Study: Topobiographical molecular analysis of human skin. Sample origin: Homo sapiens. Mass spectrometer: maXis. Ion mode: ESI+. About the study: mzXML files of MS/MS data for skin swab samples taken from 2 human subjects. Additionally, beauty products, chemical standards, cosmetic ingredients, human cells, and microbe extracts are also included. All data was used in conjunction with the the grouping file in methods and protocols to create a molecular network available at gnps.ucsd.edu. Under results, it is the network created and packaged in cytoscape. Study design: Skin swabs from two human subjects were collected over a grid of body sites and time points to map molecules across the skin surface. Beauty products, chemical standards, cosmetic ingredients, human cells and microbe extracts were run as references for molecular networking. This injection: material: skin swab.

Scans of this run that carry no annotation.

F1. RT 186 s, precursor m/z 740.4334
n	ProductMz	rel. int.
1	89.061	44
2	131.069	61
3	133.084	245
4	175.096	41
5	177.110	182
6	221.137	108
7	265.162	59
8	309.187	44
9	353.214	93
10	397.240	90
11	441.265	48
12	723.436	999
13	724.438	334
14	725.442	117

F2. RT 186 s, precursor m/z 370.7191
n	ProductMz	rel. int.
1	133.085	268
2	144.076	67
3	155.098	63
4	177.111	153
5	188.100	66
6	199.123	143
7	210.115	93
8	221.135	237
9	232.129	98
10	243.149	150
11	265.162	163
12	362.220	999
13	362.724	354
14	363.220	108

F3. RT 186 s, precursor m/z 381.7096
n	ProductMz	rel. int.
1	133.084	131
2	177.109	84
3	188.100	87
4	210.116	54
5	221.136	82
6	265.164	59
7	362.221	419
8	362.722	303
9	363.222	59
10	370.734	393
11	371.234	252
12	373.211	999
13	373.712	294
14	374.211	52

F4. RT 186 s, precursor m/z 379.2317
n	ProductMz	rel. int.
1	133.084	145
2	177.111	107
3	210.113	58
4	221.134	128
5	265.164	109
6	276.154	77
7	362.221	723
8	362.721	180
9	363.223	98
10	370.733	803
11	371.233	298
12	371.733	100
13	373.211	999
14	373.711	261

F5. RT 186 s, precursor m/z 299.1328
n	ProductMz	rel. int.
1	107.048	306
2	121.103	168
3	133.062	204
4	149.096	175
5	177.087	999
6	183.102	204
7	239.235	219
8	257.243	496
9	258.251	299
10	265.094	197
11	267.151	569
12	268.093	182
13	273.922	204
14	297.219	175

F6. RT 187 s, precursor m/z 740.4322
n	ProductMz	rel. int.
1	133.084	158
2	177.088	56
3	177.109	212
4	265.162	81
5	267.176	48
6	309.188	103
7	353.215	61
8	365.132	72
9	398.252	72
10	555.085	58
11	618.550	52
12	723.435	999
13	724.436	293
14	725.441	64

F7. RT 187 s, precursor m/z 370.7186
n	ProductMz	rel. int.
1	125.058	179
2	133.084	650
3	166.093	156
4	177.109	585
5	185.107	144
6	188.100	281
7	199.123	289
8	221.138	452
9	243.147	311
10	265.164	160
11	276.154	163
12	362.220	999
13	362.722	418
14	363.220	285

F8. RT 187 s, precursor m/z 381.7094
n	ProductMz	rel. int.
1	133.085	224
2	210.112	129
3	217.114	118
4	218.095	140
5	221.134	164
6	232.123	116
7	362.223	170
8	362.718	307
9	370.732	380
10	371.235	170
11	371.736	129
12	373.210	999
13	373.715	412
14	374.212	121

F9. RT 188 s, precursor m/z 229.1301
n	ProductMz	rel. int.
1	95.085	905
2	106.034	434
3	107.081	415
4	109.099	999
5	135.113	434
6	151.112	905
7	166.127	471
8	171.081	434
9	173.115	415
10	209.125	509
11	209.151	641
12	211.090	415
13	212.129	415
14	226.046	679

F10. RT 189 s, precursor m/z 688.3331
n	ProductMz	rel. int.
1	129.099	285
2	181.049	176
3	310.206	143
4	552.307	162
5	629.292	181
6	631.354	228
7	632.366	214
8	669.346	999
9	670.349	333
10	671.348	281
11	684.404	233
12	684.453	157
13	685.406	176
14	686.411	181

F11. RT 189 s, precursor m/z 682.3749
n	ProductMz	rel. int.
1	103.019	182
2	145.068	71
3	147.045	418
4	191.071	281
5	235.097	182
6	279.122	140
7	337.102	443
8	338.106	99
9	365.134	999
10	366.137	378
11	367.166	93
12	629.354	652
13	630.357	280
14	631.354	79

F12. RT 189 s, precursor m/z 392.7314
n	ProductMz	rel. int.
1	133.084	284
2	177.109	256
3	188.101	90
4	199.124	119
5	210.112	111
6	221.136	315
7	243.150	135
8	265.160	102
9	287.174	56
10	340.707	61
11	362.222	61
12	384.232	999
13	384.736	442
14	385.236	130

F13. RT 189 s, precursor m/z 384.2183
n	ProductMz	rel. int.
1	102.065	135
2	124.078	90
3	133.084	964
4	146.092	98
5	155.096	359
6	164.102	89
7	177.110	999
8	199.123	567
9	221.136	741
10	243.148	394
11	265.161	358
12	309.190	118
13	340.204	93
14	362.726	78

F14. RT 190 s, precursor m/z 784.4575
n	ProductMz	rel. int.
1	133.084	398
2	134.087	62
3	177.109	96
4	221.135	125
5	263.144	62
6	265.162	69
7	309.189	100
8	365.137	88
9	441.263	72
10	485.300	88
11	573.338	69
12	767.461	999
13	768.461	517
14	769.467	127

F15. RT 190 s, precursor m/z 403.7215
n	ProductMz	rel. int.
1	133.084	193
2	177.110	118
3	210.113	69
4	221.137	88
5	232.126	61
6	384.233	318
7	384.734	229
8	392.746	467
9	393.248	300
10	393.747	104
11	395.224	999
12	395.726	359
13	396.227	108
14	401.259	62

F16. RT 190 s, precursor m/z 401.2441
n	ProductMz	rel. int.
1	133.084	219
2	177.109	90
3	188.101	55
4	199.122	57
5	232.128	67
6	298.163	57
7	384.233	467
8	384.734	156
9	392.746	744
10	393.248	310
11	393.749	107
12	395.224	999
13	395.726	264
14	396.227	79

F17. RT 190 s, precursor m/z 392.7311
n	ProductMz	rel. int.
1	133.084	270
2	155.098	80
3	177.110	233
4	188.100	132
5	199.123	191
6	210.114	73
7	221.137	232
8	243.150	280
9	265.162	127
10	276.154	82
11	362.219	121
12	384.233	999
13	384.735	450
14	385.234	103

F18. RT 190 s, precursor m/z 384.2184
n	ProductMz	rel. int.
1	124.078	272
2	133.084	640
3	134.088	133
4	155.098	718
5	177.110	931
6	199.124	937
7	221.137	999
8	222.145	127
9	243.149	433
10	265.164	297
11	309.190	158
12	340.203	127
13	362.218	155
14	371.228	102

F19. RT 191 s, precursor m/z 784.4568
n	ProductMz	rel. int.
1	133.087	263
2	221.137	277
3	309.195	182
4	313.159	270
5	365.132	297
6	410.990	189
7	485.305	189
8	494.231	263
9	500.181	277
10	529.319	223
11	673.364	182
12	767.462	999
13	768.474	358
14	769.481	250

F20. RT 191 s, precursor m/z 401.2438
n	ProductMz	rel. int.
1	133.085	179
2	177.107	194
3	188.100	154
4	210.114	146
5	232.128	126
6	239.090	134
7	251.077	141
8	384.232	772
9	384.734	232
10	392.746	999
11	393.248	419
12	393.751	154
13	395.224	994
14	395.725	272

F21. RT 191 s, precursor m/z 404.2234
n	ProductMz	rel. int.
1	241.155	131
2	243.146	83
3	254.138	83
4	265.171	87
5	384.234	197
6	384.738	106
7	385.232	95
8	392.745	114
9	393.248	189
10	393.749	104
11	395.224	999
12	395.727	433
13	396.231	124
14	402.261	77

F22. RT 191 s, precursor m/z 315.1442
n	ProductMz	rel. int.
1	105.032	106
2	107.047	248
3	133.063	94
4	149.058	382
5	150.061	85
6	177.088	43
7	313.159	999

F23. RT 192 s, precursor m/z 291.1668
n	ProductMz	rel. int.
1	101.059	213
2	111.041	191
3	129.053	999
4	130.058	68
5	147.063	358
6	148.066	64
7	201.113	69
8	202.113	48
9	273.179	46

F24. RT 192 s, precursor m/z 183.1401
n	ProductMz	rel. int.
1	154.122	59
2	156.136	999
3	157.139	92

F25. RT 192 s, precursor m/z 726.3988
n	ProductMz	rel. int.
1	101.041	144
2	103.020	669
3	145.067	251
4	147.046	702
5	148.047	161
6	191.072	205
7	235.098	330
8	279.122	287
9	323.151	110
10	631.339	166
11	673.380	999
12	674.386	485
13	675.384	136
14	713.378	146

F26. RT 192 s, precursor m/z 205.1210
n	ProductMz	rel. int.
1	130.067	65
2	139.964	68
3	141.022	59
4	148.073	70
5	149.098	59
6	151.076	65
7	163.140	70
8	176.112	68
9	178.118	999
10	186.048	56
11	194.129	73
12	196.064	62
13	196.132	144
14	203.140	59

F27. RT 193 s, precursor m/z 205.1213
n	ProductMz	rel. int.
1	105.032	77
2	116.052	59
3	127.002	59
4	143.103	52
5	144.013	47
6	163.115	56
7	165.123	52
8	178.117	999
9	179.121	173
10	189.128	84
11	189.156	49
12	193.119	49
13	196.127	70
14	203.107	75

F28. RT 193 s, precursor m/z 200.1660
n	ProductMz	rel. int.
1	143.039	48
2	156.136	999
3	157.142	113
4	178.124	45
5	183.148	719
6	184.149	95
7	198.143	53

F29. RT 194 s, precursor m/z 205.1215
n	ProductMz	rel. int.
1	93.070	59
2	105.031	80
3	109.094	56
4	115.958	54
5	138.063	64
6	143.067	56
7	147.030	59
8	174.074	91
9	175.085	59
10	178.118	999
11	179.121	112
12	180.123	62
13	183.145	54
14	189.158	67

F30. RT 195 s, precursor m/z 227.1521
n	ProductMz	rel. int.
1	105.031	494
2	106.036	114
3	130.022	904
4	137.023	108
5	144.037	85
6	149.058	999
7	150.061	211
8	178.998	60
9	183.146	83
10	209.151	70
11	211.067	81
12	211.093	563
13	212.099	412
14	225.089	76

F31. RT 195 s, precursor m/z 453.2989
n	ProductMz	rel. int.
1	100.115	51
2	126.087	76
3	130.023	999
4	133.082	43
5	138.092	43
6	144.038	199
7	181.095	69
8	183.102	64
9	195.116	66
10	212.097	94
11	224.097	46
12	363.127	48
13	364.132	64
14	450.248	54

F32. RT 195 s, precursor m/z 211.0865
n	ProductMz	rel. int.
1	105.032	404
2	106.033	97
3	144.100	162
4	149.058	999
5	150.061	150

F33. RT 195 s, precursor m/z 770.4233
n	ProductMz	rel. int.
1	101.039	181
2	103.019	469
3	145.068	195
4	147.045	685
5	192.075	148
6	235.101	186
7	279.122	320
8	297.129	224
9	368.176	210
10	455.226	151
11	717.408	999
12	718.408	743
13	719.409	236
14	757.406	265

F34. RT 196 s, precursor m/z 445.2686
n	ProductMz	rel. int.
1	133.085	142
2	177.110	161
3	221.136	58
4	232.127	41
5	276.152	47
6	428.259	249
7	428.760	83
8	436.774	999
9	437.274	381
10	437.776	107
11	438.278	44
12	439.251	640
13	439.752	248
14	440.253	54

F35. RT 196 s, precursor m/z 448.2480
n	ProductMz	rel. int.
1	133.084	204
2	177.110	154
3	210.115	97
4	428.262	218
5	428.764	109
6	429.265	91
7	436.773	339
8	437.276	250
9	437.774	154
10	439.250	999
11	439.751	417
12	440.252	113
13	445.284	170
14	445.789	160

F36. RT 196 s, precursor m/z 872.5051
n	ProductMz	rel. int.
1	131.071	173
2	133.083	849
3	221.132	293
4	265.081	195
5	294.007	188
6	383.214	188
7	409.138	203
8	441.111	188
9	441.278	225
10	447.203	218
11	542.114	188
12	751.114	210
13	855.519	999
14	856.516	383

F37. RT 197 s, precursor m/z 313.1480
n	ProductMz	rel. int.
1	105.032	403
2	131.085	42
3	149.058	999
4	150.061	155
5	151.040	48
6	177.088	130
7	195.102	63
8	221.096	49
9	275.196	70
10	295.190	46
11	297.169	51
12	301.099	44
13	301.793	58
14	311.148	44

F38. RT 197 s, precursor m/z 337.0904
n	ProductMz	rel. int.
1	95.081	88
2	97.098	84
3	105.031	206
4	123.012	88
5	177.089	999
6	178.094	121
7	230.018	88
8	251.117	91
9	268.976	88
10	271.135	118
11	278.132	135
12	299.118	145
13	321.138	88
14	335.184	189

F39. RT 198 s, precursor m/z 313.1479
n	ProductMz	rel. int.
1	105.032	148
2	149.058	999
3	177.087	117
4	241.104	48
5	311.142	57

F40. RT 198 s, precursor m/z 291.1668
n	ProductMz	rel. int.
1	101.057	91
2	111.042	148
3	129.053	476
4	138.997	73
5	147.062	104
6	175.085	78
7	183.100	94
8	201.109	999
9	202.115	185
10	203.120	104
11	229.072	88
12	232.094	70
13	259.190	70
14	273.169	117

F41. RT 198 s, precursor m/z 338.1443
n	ProductMz	rel. int.
1	102.052	115
2	105.031	356
3	141.057	131
4	151.035	106
5	156.097	106
6	165.065	119
7	177.088	999
8	178.090	307
9	242.114	111
10	245.052	102
11	278.133	184
12	279.142	131
13	336.182	172
14	336.236	106

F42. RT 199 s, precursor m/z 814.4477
n	ProductMz	rel. int.
1	99.027	188
2	103.018	311
3	104.020	170
4	119.088	170
5	145.066	200
6	147.046	999
7	191.072	253
8	235.098	229
9	279.124	329
10	323.149	411
11	719.385	206
12	720.376	194
13	761.432	717
14	762.428	452

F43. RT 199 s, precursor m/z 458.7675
n	ProductMz	rel. int.
1	102.066	121
2	133.083	435
3	177.110	261
4	199.125	141
5	221.136	201
6	239.147	85
7	243.149	192
8	265.162	143
9	276.154	94
10	295.688	114
11	428.257	86
12	450.272	999
13	450.773	382
14	451.277	176

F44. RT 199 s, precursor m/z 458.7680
n	ProductMz	rel. int.
1	133.084	464
2	177.110	474
3	199.125	112
4	210.112	142
5	221.136	433
6	232.128	130
7	243.149	226
8	265.163	223
9	295.686	263
10	309.193	138
11	406.244	131
12	450.272	999
13	450.774	518
14	451.276	239

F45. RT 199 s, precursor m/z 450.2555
n	ProductMz	rel. int.
1	117.090	148
2	131.069	119
3	133.084	999
4	155.097	185
5	177.109	551
6	199.122	558
7	221.136	684
8	243.150	397
9	265.161	300
10	287.177	203
11	309.690	143
12	406.246	137
13	406.744	126
14	428.259	101

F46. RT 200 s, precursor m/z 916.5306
n	ProductMz	rel. int.
1	247.932	257
2	319.930	165
3	321.928	294
4	339.937	338
5	433.941	220
6	453.951	246
7	454.935	250
8	474.942	213
9	543.956	261
10	545.961	198
11	565.963	393
12	657.963	242
13	677.975	999
14	789.988	984

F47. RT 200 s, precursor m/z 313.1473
n	ProductMz	rel. int.
1	105.032	194
2	149.058	999
3	177.089	91
4	235.164	49
5	241.104	65
6	295.062	55
7	311.143	118
8	311.254	41

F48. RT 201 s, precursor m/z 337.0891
n	ProductMz	rel. int.
1	100.986	222
2	127.053	232
3	152.102	232
4	177.088	242
5	199.133	242
6	205.119	252
7	268.269	252
8	303.194	232
9	303.300	474
10	304.157	222
11	317.089	232
12	334.183	252
13	335.178	999
14	335.225	283

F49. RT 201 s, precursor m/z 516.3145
n	ProductMz	rel. int.
1	129.090	208
2	133.084	329
3	143.013	94
4	173.115	215
5	177.111	94
6	188.107	94
7	209.148	117
8	211.168	151
9	261.163	117
10	279.180	131
11	337.103	181
12	499.308	999
13	514.145	101
14	514.743	124

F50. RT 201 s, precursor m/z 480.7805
n	ProductMz	rel. int.
1	133.084	840
2	177.111	511
3	199.123	180
4	221.136	542
5	232.128	182
6	243.150	248
7	252.165	207
8	254.139	193
9	265.161	363
10	276.153	207
11	295.690	254
12	472.285	999
13	472.789	707
14	473.287	332

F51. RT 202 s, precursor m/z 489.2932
n	ProductMz	rel. int.
1	102.067	67
2	133.084	220
3	177.111	160
4	221.137	75
5	295.687	53
6	472.282	167
7	472.786	59
8	473.286	49
9	480.798	999
10	481.300	679
11	481.801	137
12	483.276	670
13	483.778	242
14	484.279	102

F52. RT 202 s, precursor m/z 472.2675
n	ProductMz	rel. int.
1	133.084	897
2	155.097	163
3	177.110	910
4	199.123	412
5	221.137	999
6	222.140	148
7	239.147	144
8	243.150	528
9	265.162	518
10	287.178	149
11	327.195	111
12	397.240	215
13	450.271	97
14	450.777	121

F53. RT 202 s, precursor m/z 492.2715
n	ProductMz	rel. int.
1	102.065	150
2	133.083	278
3	177.109	139
4	254.138	128
5	472.286	209
6	480.799	763
7	481.302	560
8	481.802	253
9	483.276	999
10	483.778	401
11	484.280	214
12	489.313	817
13	489.813	723
14	490.314	347

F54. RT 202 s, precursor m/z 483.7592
n	ProductMz	rel. int.
1	133.084	577
2	166.088	89
3	177.109	270
4	185.112	119
5	221.135	169
6	232.126	104
7	265.161	101
8	276.155	127
9	472.283	407
10	472.788	335
11	473.288	134
12	480.799	999
13	481.302	527
14	481.801	281

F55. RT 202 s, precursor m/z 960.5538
n	ProductMz	rel. int.
1	184.055	599
2	188.112	624
3	221.126	624
4	329.107	599
5	375.146	574
6	421.949	649
7	445.200	574
8	482.186	649
9	504.190	599
10	599.180	574
11	867.863	674
12	943.576	699
13	944.568	649
14	957.981	999

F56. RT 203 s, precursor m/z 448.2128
n	ProductMz	rel. int.
1	107.048	279
2	135.079	673
3	161.092	108
4	173.093	216
5	174.096	150
6	209.115	999
7	210.119	129
8	233.118	152
9	335.115	119
10	341.169	178
11	353.123	133
12	393.216	129
13	401.194	561
14	402.200	209

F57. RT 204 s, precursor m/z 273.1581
n	ProductMz	rel. int.
1	101.058	307
2	111.043	892
3	112.046	58
4	129.053	921
5	130.056	72
6	137.095	62
7	147.063	47
8	149.059	48
9	165.088	45
10	183.100	341
11	201.111	999
12	202.112	132

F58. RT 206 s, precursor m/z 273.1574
n	ProductMz	rel. int.
1	99.044	225
2	101.059	179
3	111.043	999
4	129.052	845
5	147.065	236
6	149.059	430
7	159.050	149
8	165.089	236
9	182.053	133
10	183.097	410
11	191.146	133
12	201.110	968
13	250.107	133
14	271.188	133

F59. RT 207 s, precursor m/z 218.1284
n	ProductMz	rel. int.
1	101.059	80
2	111.042	209
3	129.053	247
4	183.100	88
5	201.111	999
6	202.114	142

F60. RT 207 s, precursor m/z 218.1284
n	ProductMz	rel. int.
1	101.058	78
2	111.042	127
3	129.052	229
4	183.100	107
5	201.110	999
6	202.113	83
7	203.115	49

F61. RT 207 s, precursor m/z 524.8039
n	ProductMz	rel. int.
1	133.084	999
2	177.108	605
3	199.122	644
4	221.135	999
5	243.150	539
6	317.703	526
7	353.220	579
8	365.134	881
9	367.194	579
10	505.288	802
11	516.312	618
12	516.807	631
13	523.261	684
14	523.299	618

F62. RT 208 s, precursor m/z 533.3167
n	ProductMz	rel. int.
1	103.038	289
2	133.084	776
3	233.076	256
4	275.077	355
5	337.106	999
6	419.343	272
7	454.221	256
8	524.823	471
9	525.326	991
10	525.817	388
11	527.312	669
12	527.802	314
13	531.180	330
14	531.245	388

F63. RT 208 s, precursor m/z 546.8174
n	ProductMz	rel. int.
1	133.084	999
2	177.110	842
3	221.136	424
4	265.161	376
5	309.188	220
6	317.703	192
7	337.102	254
8	339.715	190
9	353.215	276
10	503.314	175
11	538.326	548
12	538.826	244
13	539.329	179
14	545.285	231

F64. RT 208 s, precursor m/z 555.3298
n	ProductMz	rel. int.
1	102.064	126
2	124.078	102
3	131.070	104
4	133.084	518
5	144.071	74
6	146.091	94
7	177.109	158
8	276.155	73
9	546.838	999
10	547.341	697
11	547.842	185
12	549.317	437
13	549.817	312
14	550.321	120

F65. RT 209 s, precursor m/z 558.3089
n	ProductMz	rel. int.
1	102.067	62
2	133.083	212
3	144.075	60
4	177.109	157
5	538.325	66
6	546.837	314
7	547.340	461
8	547.838	140
9	549.318	422
10	549.817	126
11	550.317	87
12	555.352	847
13	555.852	999
14	556.354	576

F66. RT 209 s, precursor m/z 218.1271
n	ProductMz	rel. int.
1	111.041	165
2	129.053	201
3	183.102	86
4	201.110	999
5	202.114	164

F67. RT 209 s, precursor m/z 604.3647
n	ProductMz	rel. int.
1	129.089	136
2	133.083	341
3	173.116	139
4	177.111	397
5	221.137	212
6	261.166	142
7	309.185	179
8	313.160	847
9	314.163	129
10	337.098	142
11	365.131	364
12	587.362	999
13	588.365	344
14	589.370	126

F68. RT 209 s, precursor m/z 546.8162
n	ProductMz	rel. int.
1	133.084	999
2	134.086	259
3	177.110	392
4	221.136	379
5	243.150	297
6	254.136	266
7	337.106	828
8	365.137	468
9	427.767	234
10	525.313	322
11	527.795	386
12	538.330	518
13	538.823	304
14	539.325	272

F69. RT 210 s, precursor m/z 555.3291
n	ProductMz	rel. int.
1	124.083	316
2	133.082	870
3	177.107	455
4	243.092	346
5	267.163	376
6	302.677	494
7	313.159	307
8	390.758	336
9	546.837	999
10	547.341	663
11	549.316	643
12	549.813	514
13	553.146	514
14	553.824	703

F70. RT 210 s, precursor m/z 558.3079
n	ProductMz	rel. int.
1	102.066	257
2	133.084	999
3	177.108	272
4	199.124	414
5	221.136	797
6	243.152	308
7	265.162	363
8	546.836	298
9	547.346	373
10	549.820	409
11	553.827	197
12	555.355	298
13	555.855	494
14	556.301	308

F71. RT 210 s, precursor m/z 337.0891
n	ProductMz	rel. int.
1	95.083	187
2	139.084	187
3	143.084	268
4	193.098	181
5	225.088	187
6	237.088	756
7	249.168	225
8	254.124	212
9	263.104	250
10	281.115	887
11	285.113	206
12	299.128	999
13	300.130	319
14	335.185	194

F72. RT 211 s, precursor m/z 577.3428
n	ProductMz	rel. int.
1	102.067	183
2	133.085	569
3	144.073	256
4	177.111	202
5	221.136	168
6	365.133	324
7	366.140	138
8	568.851	999
9	569.353	726
10	569.851	178
11	570.355	109
12	571.332	355
13	571.826	208
14	572.326	99

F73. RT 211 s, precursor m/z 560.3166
n	ProductMz	rel. int.
1	102.066	258
2	133.084	999
3	134.087	210
4	155.096	232
5	177.110	820
6	199.123	466
7	221.136	921
8	243.149	538
9	265.162	525
10	287.177	421
11	309.186	378
12	337.102	322
13	516.311	290
14	538.319	330

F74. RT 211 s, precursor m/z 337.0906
n	ProductMz	rel. int.
1	166.078	129
2	207.106	164
3	209.092	190
4	217.106	215
5	237.091	263
6	237.171	129
7	238.089	159
8	253.122	284
9	263.103	246
10	281.115	999
11	282.116	250
12	283.119	172
13	299.124	500
14	335.191	254

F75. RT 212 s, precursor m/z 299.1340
n	ProductMz	rel. int.
1	105.032	180
2	149.058	999
3	150.062	119
4	151.062	55
5	177.087	104
6	237.086	67
7	257.243	133
8	297.209	46

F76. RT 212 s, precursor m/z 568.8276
n	ProductMz	rel. int.
1	133.085	676
2	177.108	676
3	221.135	588
4	265.163	372
5	295.690	460
6	313.105	313
7	337.098	343
8	353.212	372
9	363.129	323
10	365.133	999
11	366.135	930
12	547.340	441
13	560.330	333
14	567.303	411

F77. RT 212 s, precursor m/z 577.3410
n	ProductMz	rel. int.
1	133.083	467
2	144.073	241
3	145.066	196
4	147.045	356
5	177.108	211
6	195.048	231
7	261.104	221
8	337.099	517
9	365.134	999
10	366.142	331
11	453.248	206
12	568.854	236
13	569.345	241
14	569.859	241

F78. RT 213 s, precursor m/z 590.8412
n	ProductMz	rel. int.
1	133.083	999
2	177.111	974
3	210.112	223
4	221.136	750
5	265.159	536
6	295.689	265
7	317.703	230
8	340.213	227
9	365.134	271
10	568.856	220
11	569.356	265
12	582.350	772
13	582.852	664
14	589.311	335

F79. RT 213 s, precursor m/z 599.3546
n	ProductMz	rel. int.
1	102.067	179
2	133.084	999
3	144.076	255
4	177.110	245
5	283.168	134
6	309.178	96
7	313.158	289
8	344.194	89
9	365.135	176
10	590.864	931
11	591.368	585
12	591.865	268
13	593.342	410
14	593.844	340

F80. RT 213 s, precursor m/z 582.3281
n	ProductMz	rel. int.
1	102.066	177
2	133.084	698
3	147.043	252
4	177.110	999
5	199.122	400
6	221.135	475
7	243.152	383
8	265.163	390
9	287.175	298
10	309.189	276
11	529.322	188
12	538.325	227
13	560.339	195
14	580.315	680

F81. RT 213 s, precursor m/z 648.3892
n	ProductMz	rel. int.
1	129.090	126
2	133.084	76
3	175.096	94
4	177.110	83
5	221.136	91
6	337.100	999
7	338.104	248
8	365.127	70
9	397.243	78
10	442.268	89
11	631.388	446
12	632.389	117
13	633.398	78
14	634.383	81

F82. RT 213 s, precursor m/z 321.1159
n	ProductMz	rel. int.
1	102.044	461
2	108.087	480
3	123.038	999
4	129.069	500
5	139.077	615
6	155.061	634
7	166.938	461
8	183.132	557
9	189.038	480
10	217.124	461
11	239.111	749
12	257.120	634
13	267.095	942
14	319.114	576

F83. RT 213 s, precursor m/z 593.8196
n	ProductMz	rel. int.
1	131.047	122
2	133.086	198
3	232.129	134
4	265.160	122
5	283.166	134
6	295.100	372
7	307.168	328
8	343.184	120
9	361.179	124
10	433.212	194
11	463.233	134
12	590.866	995
13	591.367	999
14	591.867	343

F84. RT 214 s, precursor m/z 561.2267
n	ProductMz	rel. int.
1	133.050	243
2	177.107	304
3	200.088	226
4	265.163	356
5	313.160	382
6	337.101	295
7	365.135	999
8	370.061	243
9	392.253	226
10	475.170	226
11	508.006	226
12	545.351	400
13	559.184	287
14	559.282	321

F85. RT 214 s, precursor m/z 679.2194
n	ProductMz	rel. int.
1	151.042	41
2	154.964	41
3	258.109	57
4	262.107	47
5	262.145	44
6	337.103	578
7	337.205	54
8	338.104	162
9	339.109	53
10	365.133	999
11	366.137	260
12	367.136	82
13	367.175	44
14	521.551	42

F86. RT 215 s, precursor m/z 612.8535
n	ProductMz	rel. int.
1	102.066	289
2	124.080	222
3	133.084	999
4	177.112	355
5	221.136	370
6	281.153	185
7	295.694	254
8	309.187	271
9	317.702	173
10	365.135	621
11	366.139	242
12	604.360	185
13	609.347	225
14	611.325	442

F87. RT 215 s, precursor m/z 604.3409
n	ProductMz	rel. int.
1	124.078	268
2	133.085	341
3	175.093	224
4	177.110	521
5	185.110	307
6	221.137	317
7	265.164	326
8	287.178	331
9	309.187	331
10	313.160	302
11	353.212	210
12	365.132	999
13	516.307	210
14	602.347	351

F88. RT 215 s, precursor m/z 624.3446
n	ProductMz	rel. int.
1	102.065	103
2	133.084	223
3	145.066	77
4	147.046	176
5	166.088	72
6	177.109	196
7	283.111	165
8	313.161	68
9	365.133	202
10	612.878	132
11	615.351	107
12	621.390	999
13	621.895	637
14	622.394	434

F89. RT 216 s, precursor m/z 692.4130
n	ProductMz	rel. int.
1	129.087	133
2	133.084	345
3	173.115	270
4	174.114	128
5	177.111	367
6	217.144	159
7	221.136	137
8	265.161	89
9	309.188	154
10	353.212	147
11	379.120	130
12	675.417	999
13	676.418	388
14	677.428	101

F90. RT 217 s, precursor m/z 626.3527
n	ProductMz	rel. int.
1	133.083	424
2	146.092	134
3	177.109	204
4	221.137	294
5	243.147	210
6	265.160	210
7	267.178	90
8	287.178	130
9	305.193	146
10	309.189	210
11	327.175	999
12	397.237	102
13	604.361	148
14	624.349	172

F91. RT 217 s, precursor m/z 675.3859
n	ProductMz	rel. int.
1	107.048	114
2	129.088	118
3	137.058	136
4	163.073	296
5	177.109	314
6	278.160	157
7	327.181	150
8	337.103	503
9	365.134	999
10	366.134	132
11	379.110	143
12	645.359	153
13	645.848	314
14	646.871	139
